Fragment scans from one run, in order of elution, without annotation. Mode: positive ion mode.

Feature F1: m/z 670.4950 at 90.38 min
mz            norm. int.
===========================
149.023       0.40
157.122       0.40
159.138       0.08
167.055       0.06
173.117       0.07
175.133       1.00
176.136       0.10
225.043       0.08
227.200       0.42
233.175       0.50
234.178       0.07
253.141       0.12
283.263       0.12
285.009       0.25
286.010       0.08
287.007       0.07
291.216       0.12
299.062       0.17
309.227       0.06
311.294       0.11
328.181       0.07
355.070       0.18
356.070       0.08
359.028       0.18
360.029       0.15
361.026       0.18
389.250       0.17
441.297       0.11
447.292       0.19
448.297       0.08
505.334       0.18
506.339       0.06
563.376       0.17
564.379       0.08
621.418       0.18
622.421       0.07

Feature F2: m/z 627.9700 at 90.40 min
mz            norm. int.
===========================
173.118       0.03
175.133       1.00
176.136       0.10
227.200       0.86
228.204       0.13
231.159       0.03
233.175       0.48
234.177       0.06
251.186       0.05
283.263       0.07
285.008       0.04
291.216       0.12
309.227       0.09
331.207       0.06
355.069       0.09
359.029       0.03
362.145       0.03
367.268       0.10
377.805       0.19
389.252       0.12
404.791       0.06
407.815       0.08
420.807       0.10
422.803       0.60
425.827       0.08
447.291       0.16
467.801       0.24
481.817       0.21
482.818       0.07
483.817       0.09
485.812       0.32
505.335       0.17
563.375       0.17
564.376       0.03
621.415       0.19
622.419       0.06

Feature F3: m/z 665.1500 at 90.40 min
mz            norm. int.
===========================
215.164       0.11
225.043       0.15
227.201       0.20
231.160       0.15
233.174       0.95
234.179       0.16
239.095       0.14
251.185       0.14
283.262       0.10
285.009       0.20
291.216       0.24
299.061       0.13
309.227       0.22
311.292       0.12
341.018       0.10
349.257       0.09
355.070       0.14
359.028       1.00
367.269       0.24
389.251       0.25
409.268       0.14
425.310       0.18
438.286       0.11
439.204       0.25
447.292       0.44
448.295       0.11
495.266       0.77
496.270       0.31
505.334       0.36
551.326       0.18
552.330       0.10
563.376       0.36
564.380       0.11
621.419       0.37
622.421       0.13
663.461       0.32

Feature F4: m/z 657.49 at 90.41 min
mz            norm. int.
===========================
193.144       0.04
215.164       0.11
227.200       0.19
233.175       1.00
234.178       0.12
251.185       0.13
283.262       0.05
291.217       0.29
309.226       0.18
309.278       0.09
313.197       0.08
331.209       0.10
349.258       0.05
367.268       0.22
371.238       0.09
387.233       0.04
389.249       0.27
413.266       0.10
425.310       0.11
429.284       0.09
441.296       0.17
447.292       0.38
448.295       0.10
487.326       0.04
497.383       0.04
503.317       0.04
505.334       0.43
506.335       0.09
545.363       0.04
561.360       0.04
563.375       0.43
564.379       0.11
603.407       0.05
621.417       0.46
622.423       0.11
655.362       0.11

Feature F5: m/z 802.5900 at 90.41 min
mz            norm. int.
===========================
233.174       0.21
251.185       0.03
291.215       0.05
301.141       0.17
309.227       0.03
313.197       0.03
331.208       0.04
367.269       0.05
389.251       0.08
413.266       1.00
414.269       0.20
438.286       0.04
447.292       0.11
467.304       0.05
505.335       0.09
563.374       0.09
564.378       0.05
621.415       0.10
622.422       0.04
679.462       0.12
680.462       0.06
737.503       0.12
738.501       0.06
795.545       0.15
796.548       0.08

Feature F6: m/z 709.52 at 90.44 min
mz            norm. int.
===========================
149.023       0.11
157.122       0.44
158.125       0.04
159.138       0.10
165.091       0.07
173.117       0.06
174.072       0.06
175.133       1.00
176.136       0.12
203.092       0.04
215.163       0.05
227.200       0.28
228.204       0.05
232.113       0.03
233.174       0.47
234.177       0.07
251.185       0.05
260.136       0.03
291.216       0.12
309.226       0.05
349.259       0.05
362.148       0.05
367.268       0.06
389.249       0.06
413.265       0.03
429.281       0.03
447.292       0.06
505.334       0.07
563.376       0.07
594.312       0.04
621.417       0.08
622.419       0.03
679.458       0.07
707.491       0.12

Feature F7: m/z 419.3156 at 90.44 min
mz            norm. int.
===========================
57.071        0.33
71.086        0.62
72.090        0.04
85.102        0.32
89.060        0.04
121.065       0.04
149.023       1.00
150.027       0.09

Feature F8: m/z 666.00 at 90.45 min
mz            norm. int.
===========================
227.201       0.24
233.174       1.00
283.262       0.15
285.008       0.08
291.215       0.21
309.227       0.16
311.294       0.23
313.198       0.16
331.208       0.27
359.028       0.60
360.029       0.13
367.267       0.17
371.240       0.14
389.251       0.78
409.265       0.13
429.282       0.14
438.287       0.08
439.201       0.16
447.293       0.98
448.294       0.13
495.265       0.58
496.267       0.36
496.330       0.09
503.319       0.15
505.334       0.78
551.327       0.13
563.375       0.67
564.379       0.19
621.419       0.66
622.420       0.14
663.453       0.20
664.458       0.22

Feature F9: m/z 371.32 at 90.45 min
mz            norm. int.
===========================
111.044       0.18
129.055       0.25
133.086       0.03
147.065       0.05
167.055       0.03
266.998       0.03
268.978       0.13
269.978       0.04
285.009       1.00
286.010       0.28
287.007       0.18
299.061       0.08
300.062       0.03
355.070       0.19
356.070       0.07
357.069       0.05

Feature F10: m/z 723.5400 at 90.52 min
mz            norm. int.
===========================
215.163       0.10
233.175       1.00
234.178       0.11
247.205       0.10
251.185       0.13
291.212       0.26
309.227       0.15
313.198       0.12
331.208       0.11
367.269       0.21
371.239       0.10
389.250       0.35
409.266       0.09
425.309       0.14
429.280       0.08
438.286       0.13
447.293       0.48
467.307       0.09
487.326       0.09
496.329       0.11
505.335       0.40
506.333       0.09
525.351       0.09
554.368       0.08
563.376       0.50
564.379       0.10
583.389       0.10
603.406       0.09
619.400       0.10
621.418       0.48
622.422       0.15
679.459       0.52
680.463       0.18
721.476       0.18

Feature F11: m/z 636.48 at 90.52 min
mz            norm. int.
===========================
175.133       1.00
176.136       0.11
189.112       0.10
199.170       0.03
215.164       0.04
231.158       0.10
233.174       0.55
234.178       0.04
247.205       0.09
251.184       0.04
283.262       0.12
291.212       0.07
291.231       0.10
309.226       0.13
311.294       0.10
313.198       0.05
331.209       0.03
339.289       0.09
367.268       0.11
371.241       0.04
381.799       0.03
389.252       0.18
425.310       0.08
426.797       0.04
447.293       0.25
505.333       0.20
561.362       0.03
563.376       0.14
621.417       0.14
634.427       0.05

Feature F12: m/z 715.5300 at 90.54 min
mz            norm. int.
===========================
215.164       0.10
227.200       0.30
231.159       0.06
233.175       1.00
234.178       0.15
251.185       0.12
291.216       0.23
309.228       0.13
309.278       0.04
313.198       0.06
331.210       0.08
349.260       0.08
367.269       0.18
371.238       0.06
389.250       0.25
407.301       0.06
425.309       0.08
429.282       0.05
447.293       0.30
448.295       0.06
483.351       0.04
487.324       0.06
503.319       0.04
505.334       0.29
506.341       0.07
563.376       0.31
564.380       0.09
619.405       0.05
621.418       0.29
622.426       0.11
677.446       0.05
679.459       0.32
680.462       0.15

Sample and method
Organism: Theonella swinhoei
MS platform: Q Exactive
Preparation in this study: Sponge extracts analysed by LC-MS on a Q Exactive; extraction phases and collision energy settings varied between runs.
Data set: Theonella swinhoei (white chemotype)
